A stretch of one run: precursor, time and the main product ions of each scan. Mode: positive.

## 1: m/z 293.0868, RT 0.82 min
111.0189,11
120.0257,11
129.0279,16
147.0315,13
148.0359,9
154.0407,11
156.0377,12
171.0426,26
193.0553,20
202.0595,100

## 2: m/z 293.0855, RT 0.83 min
89.0068,10
111.0196,12
132.0259,11
138.0233,11
156.0347,16
165.0369,9
171.0376,18
193.0530,31
202.0603,100
203.0651,9

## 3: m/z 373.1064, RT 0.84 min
85.0302,5
156.0343,7
192.0487,20
193.0533,8
194.0707,35
195.0696,5
201.0559,29
202.0620,100
281.0640,6
282.0727,7

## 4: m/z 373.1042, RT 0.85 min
99.0449,5
192.0473,12
194.0735,15
201.0521,25
202.0606,100
203.0612,4
281.0524,5
282.0810,9
283.0949,5

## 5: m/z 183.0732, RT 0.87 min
61.0267,11
69.0329,100
71.0486,12
73.0283,10
77.0364,9
83.0491,26
85.0269,34
91.0517,17
99.0426,10
111.0472,8

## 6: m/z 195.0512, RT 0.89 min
77.0382,33
79.0545,10
81.0692,16
91.0530,58
93.0692,46
95.0501,10
103.0565,26
121.0652,100
122.0652,11
149.0620,23

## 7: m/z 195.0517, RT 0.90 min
77.0382,51
79.0551,13
81.0702,14
91.0540,55
93.0702,38
103.0550,23
105.0440,8
121.0651,100
122.0678,8
149.0589,25

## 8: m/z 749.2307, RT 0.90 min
149.0607,6
167.0698,6
177.0559,11
195.0658,100
196.0695,10
213.0768,74
214.0793,7

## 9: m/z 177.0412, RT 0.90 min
77.0393,79
79.0516,31
91.0536,100
93.0694,41
94.0726,16
103.0521,55
105.0689,43
121.0623,35
131.0496,26
149.0600,26

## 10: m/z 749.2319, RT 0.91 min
149.0597,6
167.0702,7
177.0546,10
195.0654,100
196.0694,9
213.0763,70
214.0808,7

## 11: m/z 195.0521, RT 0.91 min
77.0378,54
79.0523,11
91.0536,50
93.0697,55
95.0484,10
103.0544,23
105.0445,10
121.0651,100
122.0677,10
149.0596,24

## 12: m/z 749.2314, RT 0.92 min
149.0590,9
167.0699,7
177.0547,11
195.0655,100
196.0701,9
213.0763,79
214.0791,8

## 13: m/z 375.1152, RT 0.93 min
121.0664,21
149.0594,100
150.0689,8
161.0567,10
167.0709,12
177.0549,35
178.0543,9
179.0701,15
195.0660,25
215.0903,13

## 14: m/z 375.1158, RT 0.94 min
121.0661,23
149.0611,100
150.0587,9
167.0692,15
177.0558,47
178.0731,8
179.0701,9
195.0662,29
196.0692,14
211.1454,8

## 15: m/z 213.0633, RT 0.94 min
77.0387,20
81.0696,22
91.0542,32
93.0711,34
103.0566,25
105.0699,9
121.0649,100
122.0673,10
131.0504,12
149.0571,48

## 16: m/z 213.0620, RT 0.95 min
77.0391,28
81.0323,11
81.0696,20
91.0538,24
92.0567,11
93.0720,21
103.0551,19
105.0733,12
121.0638,100
149.0617,22

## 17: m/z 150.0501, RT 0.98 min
65.0416,8
77.0384,100
78.0446,17
79.0530,19
91.0537,86
92.0604,9
93.0722,19
103.0527,18
105.0433,14
121.0669,18

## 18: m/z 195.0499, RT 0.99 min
77.0385,42
79.0529,7
81.0694,8
91.0545,42
93.0703,33
103.0546,26
107.0502,6
121.0647,100
122.0697,10
149.0595,13

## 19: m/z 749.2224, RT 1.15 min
149.0605,9
167.0711,8
177.0539,7
195.0660,100
196.0688,12
213.0760,78
214.0712,6
339.1035,5

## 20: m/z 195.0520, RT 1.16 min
77.0408,33
79.0557,9
81.0326,16
81.0687,11
91.0548,43
93.0686,43
103.0528,25
121.0657,100
122.0659,11
149.0598,18

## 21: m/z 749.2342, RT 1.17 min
149.0613,13
167.0717,4
177.0564,12
195.0652,100
196.0684,12
213.0764,92
214.0796,10

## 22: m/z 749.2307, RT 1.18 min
149.0614,9
167.0718,4
177.0549,10
195.0658,100
196.0714,11
213.0762,65
214.0805,10
357.1135,7

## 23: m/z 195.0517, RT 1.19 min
77.0387,43
79.0531,7
81.0321,9
81.0698,12
91.0546,41
93.0697,35
95.0495,9
103.0523,15
121.0647,100
149.0611,13

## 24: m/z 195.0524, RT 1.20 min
77.0383,44
79.0538,13
81.0694,10
91.0549,41
93.0689,40
103.0528,13
105.0715,8
121.0638,100
149.0599,20
150.0603,6

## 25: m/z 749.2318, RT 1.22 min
149.0596,8
163.0581,5
167.0688,7
177.0550,10
195.0653,100
196.0691,11
213.0757,82
214.0791,9
357.1216,5

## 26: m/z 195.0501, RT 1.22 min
77.0378,29
81.0711,9
91.0533,42
93.0693,23
95.0490,8
103.0535,22
121.0641,100
122.0686,12
131.0476,8
149.0614,18

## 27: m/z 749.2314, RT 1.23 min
149.0615,6
167.0703,6
177.0542,10
195.0656,100
196.0695,9
213.0757,79
214.0781,8
357.1133,5

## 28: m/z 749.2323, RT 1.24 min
149.0598,8
167.0717,5
177.0554,11
195.0656,100
196.0701,9
213.0766,77
214.0804,9

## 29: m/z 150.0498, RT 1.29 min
65.0401,12
77.0390,100
78.0462,11
79.0542,6
81.0321,16
91.0539,91
93.0699,20
95.0464,12
103.0563,20
121.0640,31

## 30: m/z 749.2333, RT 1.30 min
149.0592,8
167.0701,5
177.0539,10
195.0652,100
196.0695,8
213.0765,74
214.0796,6

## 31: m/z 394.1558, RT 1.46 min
85.0290,10
135.0797,15
149.0570,11
151.0770,11
177.0563,13
179.0711,100
180.0724,13
197.0833,20
198.1033,8
215.0897,37

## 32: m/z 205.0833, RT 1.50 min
118.0642,74
119.0664,8
132.0804,23
142.0666,11
143.0698,31
144.0810,30
146.0602,100
159.0885,17
170.0604,17
188.0651,10

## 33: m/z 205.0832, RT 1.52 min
115.0542,12
118.0658,73
132.0779,24
142.0662,10
143.0696,24
144.0804,30
146.0601,100
147.0636,12
159.0902,17
170.0587,15

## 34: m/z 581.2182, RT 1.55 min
188.0702,61
189.1300,5
205.0966,100
206.1133,19

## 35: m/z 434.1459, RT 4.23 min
109.0265,7
149.0598,24
159.0455,16
167.0710,9
177.0539,100
178.0615,22
187.0889,7
195.0646,34
201.2050,6
219.0716,7

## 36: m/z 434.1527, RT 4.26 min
133.0901,4
145.0489,7
149.0603,33
150.0674,5
159.0441,12
160.0429,5
177.0539,100
178.0585,11
195.0635,23
237.0792,14

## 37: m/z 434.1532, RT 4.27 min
149.0604,27
150.0613,5
159.0434,6
167.0677,7
167.0995,4
177.0535,100
178.0559,9
195.0671,15
237.0781,11

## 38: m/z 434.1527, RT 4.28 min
81.0680,4
149.0598,27
150.0607,5
159.0455,12
167.0659,5
177.0542,100
178.0601,15
195.0642,24
219.0649,5
237.0785,8

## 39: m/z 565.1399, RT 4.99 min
379.0838,38
397.0858,43
409.0908,87
410.0937,33
427.1040,85
445.1122,36
481.1080,34
511.1240,78
529.1304,100
547.1501,56

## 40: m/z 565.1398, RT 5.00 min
379.0770,42
409.0936,88
427.1053,100
445.1075,47
469.1158,38
481.1102,36
499.1228,42
511.1205,63
529.1412,79
547.1451,66

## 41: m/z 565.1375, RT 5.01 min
379.0822,40
409.0918,100
427.0966,88
428.1065,36
445.1101,59
469.1116,45
493.1133,45
511.1173,85
529.1306,82
547.1428,65

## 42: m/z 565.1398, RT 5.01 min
379.0847,46
409.0937,71
427.1027,100
445.1148,50
457.1075,34
481.1082,33
499.1178,39
511.1265,69
529.1307,81
547.1431,43

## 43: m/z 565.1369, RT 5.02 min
379.0779,50
409.0916,95
427.1046,100
445.1077,43
457.1115,41
481.1078,41
499.1182,61
511.1164,71
529.1319,80
547.1450,57

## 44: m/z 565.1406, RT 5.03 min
379.0783,45
409.0910,91
427.1014,100
428.1082,33
445.1109,36
469.1075,34
499.1231,43
511.1260,77
529.1351,77
547.1412,60

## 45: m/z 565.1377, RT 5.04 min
379.0790,35
409.0914,92
427.0998,100
457.1133,28
475.1030,29
481.1090,30
499.1256,33
511.1208,73
529.1323,69
547.1458,40

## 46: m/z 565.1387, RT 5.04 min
379.0858,37
409.0878,99
427.1049,100
428.1011,34
445.1075,30
481.1109,32
499.1335,33
511.1200,97
529.1355,70
547.1408,45

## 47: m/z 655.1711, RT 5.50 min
127.0417,5
145.0490,8
331.0817,100
331.2074,5
332.0793,22
493.1266,24
494.1374,6

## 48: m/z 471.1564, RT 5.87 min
71.0484,28
85.0272,44
129.0546,25
147.0637,8
163.0385,100
164.0428,10
325.0924,16

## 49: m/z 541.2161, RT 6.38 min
121.0991,15
149.0966,100
151.0785,15
167.1058,66
177.0526,18
293.1411,16
311.1525,34
329.1562,34
331.1511,70
332.1478,20

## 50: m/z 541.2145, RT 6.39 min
81.0714,15
149.0949,100
167.1064,64
177.0538,15
287.1222,17
293.1411,21
311.1466,30
329.1594,43
331.1538,47
332.1683,17

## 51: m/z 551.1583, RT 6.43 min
145.0298,6
177.0559,100
178.0539,19
195.0656,10
321.0934,8
339.1109,11
339.1762,4

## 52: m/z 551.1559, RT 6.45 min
177.0536,100
178.0569,11
195.0659,6
321.1006,6
339.1053,14

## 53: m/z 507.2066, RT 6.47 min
127.0361,8
145.0513,10
149.0966,100
150.1004,13
167.1056,40
179.0677,38
197.0909,10
293.1369,26
294.1354,9
311.1457,23

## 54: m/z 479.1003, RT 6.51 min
85.0310,11
109.0257,5
145.0459,5
163.0383,6
285.1648,4
317.0667,100
318.0692,24

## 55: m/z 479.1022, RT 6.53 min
85.0288,11
127.0395,5
145.0480,6
163.0372,6
317.0638,100
318.0690,22
319.0645,5

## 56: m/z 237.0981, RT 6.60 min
81.0737,11
83.0493,100
91.0558,9
105.0716,12
121.0668,12
131.1001,10
133.0623,10
137.0595,84
149.0942,14
155.0713,69

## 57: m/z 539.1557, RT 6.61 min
133.0603,11
151.0752,20
161.0623,14
163.0402,35
179.0691,100
180.0708,18
181.0483,41
197.0806,61
198.0808,7
323.1012,6

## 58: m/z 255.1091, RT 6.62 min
83.0484,67
91.0545,28
105.0715,51
119.0851,55
121.1006,24
133.0632,27
137.0597,91
145.1018,28
149.0978,22
155.0694,100

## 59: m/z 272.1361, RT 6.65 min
83.0491,42
93.0695,9
105.0696,14
137.0599,39
145.1023,26
149.0975,20
155.0710,100
163.1120,24
173.0946,9
191.1064,17

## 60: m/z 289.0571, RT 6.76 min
107.0488,100
135.0437,8
149.0229,95
153.0180,90
154.0197,9
167.0335,21
215.0677,86
216.0686,15
242.0540,11
243.0638,14

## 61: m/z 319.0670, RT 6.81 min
107.0497,100
179.0334,51
183.0280,71
184.0301,13
230.0554,12
241.0480,63
242.0544,15
245.0805,79
258.0521,30
273.0737,33

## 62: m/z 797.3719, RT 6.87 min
301.1764,12
317.1739,11
327.1760,7
345.1700,70
346.1648,15
363.1818,45
364.1863,9
381.1944,100
382.1941,34
399.2017,15

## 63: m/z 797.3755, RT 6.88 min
301.1756,9
317.1809,13
327.1573,9
345.1672,54
346.1689,11
363.1807,57
364.1803,15
381.1902,100
382.1990,21
399.1972,16

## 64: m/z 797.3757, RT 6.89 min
301.1759,8
317.1741,13
327.1623,8
345.1682,78
346.1722,10
363.1799,47
364.1790,11
381.1896,100
382.1917,24
399.2025,12

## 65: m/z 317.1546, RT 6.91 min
107.0493,97
168.0081,20
179.0343,51
183.0288,100
241.0485,93
242.0535,14
245.0803,96
258.0529,36
273.0757,26
286.0497,15

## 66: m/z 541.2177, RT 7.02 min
93.0702,39
107.0846,28
119.0857,14
121.1012,100
122.1044,14
149.0955,55
167.1059,48
177.0535,16
293.1393,26
311.1491,44

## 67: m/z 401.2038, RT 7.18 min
95.0493,43
125.0602,42
147.0806,100
147.1179,73
175.1115,69
177.1275,54
193.1231,74
211.1346,37
283.1685,74
301.1777,58

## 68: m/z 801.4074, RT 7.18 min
211.1319,44
319.1898,8
329.1762,22
347.1878,64
348.1870,16
365.1945,100
366.2004,28
383.2083,26
384.2102,8
401.2190,17

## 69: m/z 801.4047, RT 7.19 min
193.1203,8
211.1328,56
319.1916,8
329.1746,17
347.1855,57
348.1849,15
365.1970,100
366.1967,26
383.2076,20
401.2148,14

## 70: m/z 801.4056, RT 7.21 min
193.1184,7
211.1327,41
303.1989,6
329.1734,18
347.1872,54
348.1928,16
365.1960,100
366.1967,23
383.2105,20
401.2137,16

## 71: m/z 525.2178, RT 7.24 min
93.0698,25
121.1021,51
122.1035,11
149.0949,41
167.1058,25
179.0719,100
180.0709,14
197.0801,17
293.1410,11
311.1479,37

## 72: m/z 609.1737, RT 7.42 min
71.0488,5
85.0293,11
301.0713,100
302.0753,13

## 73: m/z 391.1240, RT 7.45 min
93.0678,8
145.0258,22
151.0814,5
159.0549,5
177.0553,100
178.0568,13
179.0691,10
195.0677,22
213.1480,5

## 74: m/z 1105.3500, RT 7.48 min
177.0535,23
179.0678,10
195.0653,58
197.0791,40
341.1213,8
359.1345,8
373.1238,29
391.1372,100
392.1391,32
553.1970,27

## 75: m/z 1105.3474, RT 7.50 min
177.0547,10
179.0725,11
195.0645,52
197.0821,22
341.1220,11
373.1295,20
391.1381,100
392.1381,16
553.1943,23
554.1817,9

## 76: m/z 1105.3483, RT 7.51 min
177.0535,18
179.0727,9
195.0637,51
197.0804,33
341.1238,8
373.1218,19
391.1390,100
392.1399,15
553.1902,26
554.1808,7

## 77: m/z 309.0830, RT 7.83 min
99.0433,5
119.0766,5
135.0435,11
145.0303,9
163.0380,100
164.0426,16
226.0334,5

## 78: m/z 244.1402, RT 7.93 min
95.0490,27
99.0431,29
105.0686,43
107.0855,37
121.0632,37
121.1016,53
145.1026,78
149.0967,100
163.1130,79
191.1066,64

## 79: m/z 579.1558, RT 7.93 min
285.0765,100
286.0768,16
447.1273,32
448.1313,12

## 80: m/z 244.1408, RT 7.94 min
93.0696,27
99.0448,28
107.0856,46
119.0862,35
121.1011,64
145.1002,84
149.0966,75
163.1124,100
173.0972,22
191.1081,53

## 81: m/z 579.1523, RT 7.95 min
177.0538,4
285.0752,100
286.0756,16
447.1283,41
448.1399,7

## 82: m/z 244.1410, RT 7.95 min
105.0701,29
107.0847,33
119.0863,21
121.0651,27
121.1010,59
145.1018,57
149.0949,100
163.1121,79
173.0967,23
191.1071,58

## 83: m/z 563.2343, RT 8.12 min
177.0547,100
178.0595,14
207.1436,6
321.0906,6
339.1069,13

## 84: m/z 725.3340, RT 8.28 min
173.0962,14
281.1541,12
283.1714,11
299.1664,9
309.1493,33
310.1497,7
327.1584,34
345.1696,100
346.1725,21
363.1787,11

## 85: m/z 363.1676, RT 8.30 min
105.0696,45
107.0847,40
121.0663,67
135.0811,79
145.0999,56
147.0795,66
147.1145,41
173.0969,100
187.1124,35
281.1540,49

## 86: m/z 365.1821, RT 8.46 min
93.0686,52
105.0700,51
107.0863,71
133.1027,66
135.0822,51
145.1030,53
173.0959,71
175.1141,100
185.0981,43
283.1675,60

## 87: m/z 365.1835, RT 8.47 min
107.0852,65
133.1019,62
135.0805,39
147.0791,38
157.1019,42
173.0968,42
175.1111,100
187.1128,58
191.1074,44
283.1687,68

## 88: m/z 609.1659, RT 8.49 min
315.0850,100
316.0876,22
477.1346,44
478.1416,14
478.1958,8

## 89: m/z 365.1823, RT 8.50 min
105.0695,32
107.0861,53
133.1011,60
135.0806,38
157.1023,32
175.1104,100
187.1111,48
241.1557,32
265.1583,31
283.1686,77

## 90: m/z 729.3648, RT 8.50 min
285.1840,7
301.1795,6
303.1957,11
311.1612,19
329.1764,61
330.1758,18
347.1836,100
348.1884,24
365.1940,54
366.1964,10

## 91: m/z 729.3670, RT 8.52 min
285.1858,12
301.1811,6
303.1974,8
311.1642,22
329.1742,78
330.1783,18
347.1848,100
348.1865,23
365.1968,58
366.2029,18

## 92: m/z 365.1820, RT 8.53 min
107.0862,59
133.1019,67
145.1033,34
157.1005,41
173.0970,44
175.1111,100
187.1134,62
241.1582,30
265.1562,31
283.1698,65

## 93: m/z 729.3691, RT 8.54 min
285.1871,12
301.1813,13
303.1917,8
311.1651,20
329.1746,84
330.1789,15
347.1854,100
348.1899,24
365.1970,58
366.1989,13

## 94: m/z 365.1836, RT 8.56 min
105.0705,36
107.0851,73
121.0653,36
133.1009,75
135.0795,39
157.1004,39
175.1119,100
187.1108,52
265.1613,37
283.1696,69

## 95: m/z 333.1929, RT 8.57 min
91.0528,35
93.0695,64
95.0852,60
105.0698,72
107.0847,100
119.0850,63
121.0987,46
133.0993,46
147.0781,48
159.1163,75

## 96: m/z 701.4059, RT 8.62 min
151.0794,7
205.1203,11
287.1964,15
297.1834,12
315.1954,52
316.1944,9
316.2206,14
333.2016,100
334.2168,24
351.2204,10

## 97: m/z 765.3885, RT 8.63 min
301.1823,9
319.1907,11
329.1750,57
330.1800,9
331.1961,10
347.1826,100
348.1919,23
365.1973,82
366.1978,16
383.1997,13

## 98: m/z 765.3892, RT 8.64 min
301.1845,9
303.1943,11
311.1620,12
329.1756,49
330.1711,12
347.1844,100
348.1887,22
365.1963,68
366.1953,16
383.2107,11

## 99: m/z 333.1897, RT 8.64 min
79.0537,37
93.0686,56
95.0881,43
105.0699,56
107.0862,100
119.0854,72
131.0849,41
147.0829,40
159.1183,54
187.1138,46

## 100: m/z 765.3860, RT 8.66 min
285.1865,7
301.1800,9
311.1634,16
329.1759,58
330.1768,13
347.1835,100
348.1847,24
365.1924,57
366.2008,12
383.2126,8

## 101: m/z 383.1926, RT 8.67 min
107.0870,46
133.1032,41
135.0798,34
157.1015,38
173.0982,37
175.1134,91
191.1051,31
283.1704,100
301.1785,37
311.1655,45

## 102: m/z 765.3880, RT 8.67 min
285.1843,7
301.1796,15
311.1660,13
329.1742,62
330.1741,14
347.1851,100
348.1905,24
365.1935,61
366.1961,16
383.2042,11

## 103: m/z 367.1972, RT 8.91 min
93.0716,38
95.0855,32
107.0870,92
121.0653,36
133.1017,91
149.0987,43
175.1103,100
187.1107,31
211.1098,32
271.1636,36

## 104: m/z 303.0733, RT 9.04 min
81.0733,6
119.0912,7
147.0436,17
168.0048,40
169.0063,6
179.1068,6
183.0297,100
184.0303,13
287.0721,6
301.0798,6

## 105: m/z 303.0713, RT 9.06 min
147.0459,10
168.0074,29
183.0294,100
184.0324,13

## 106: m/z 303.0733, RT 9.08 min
147.0431,15
168.0061,28
183.0294,100
184.0316,9

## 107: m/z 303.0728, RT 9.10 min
147.0450,15
168.0045,34
183.0293,100
184.0334,9

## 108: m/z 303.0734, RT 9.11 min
147.0442,14
168.0058,36
183.0287,100
184.0327,9

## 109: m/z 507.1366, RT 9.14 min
123.0729,12
147.1142,5
215.1274,5
233.0896,5
345.1010,100
346.0978,24

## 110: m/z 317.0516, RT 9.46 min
302.0422,100
303.0436,17

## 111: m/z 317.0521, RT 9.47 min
302.0414,100
303.0455,14

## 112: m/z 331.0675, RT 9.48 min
107.0856,39
135.0750,31
145.1062,41
173.1297,35
184.1162,32
270.0565,51
272.0334,44
286.0433,36
315.0509,84
316.0500,100

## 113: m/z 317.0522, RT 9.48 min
302.0408,100
303.0458,14

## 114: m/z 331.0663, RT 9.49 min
95.0857,22
121.0298,27
149.0979,17
159.1109,24
163.1073,17
270.0566,34
271.0526,18
287.0515,19
315.0481,100
316.0582,49

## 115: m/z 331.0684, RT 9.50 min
81.0701,31
93.0700,36
105.0705,47
121.0301,58
161.0963,39
270.0439,45
287.0668,44
315.0550,59
316.0547,100
317.0853,36

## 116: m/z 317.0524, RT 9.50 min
302.0417,100
303.0459,15

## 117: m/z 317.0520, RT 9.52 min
302.0422,100
303.0439,15

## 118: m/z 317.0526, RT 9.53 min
302.0420,100
303.0459,14

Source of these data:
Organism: Eremophila glutinosa
Acquired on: micrOTOF-Q II
Preparation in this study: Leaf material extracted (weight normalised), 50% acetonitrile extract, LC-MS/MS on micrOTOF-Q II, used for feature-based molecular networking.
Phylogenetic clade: h12
Setting: eremean
Material: leaf extract
Title: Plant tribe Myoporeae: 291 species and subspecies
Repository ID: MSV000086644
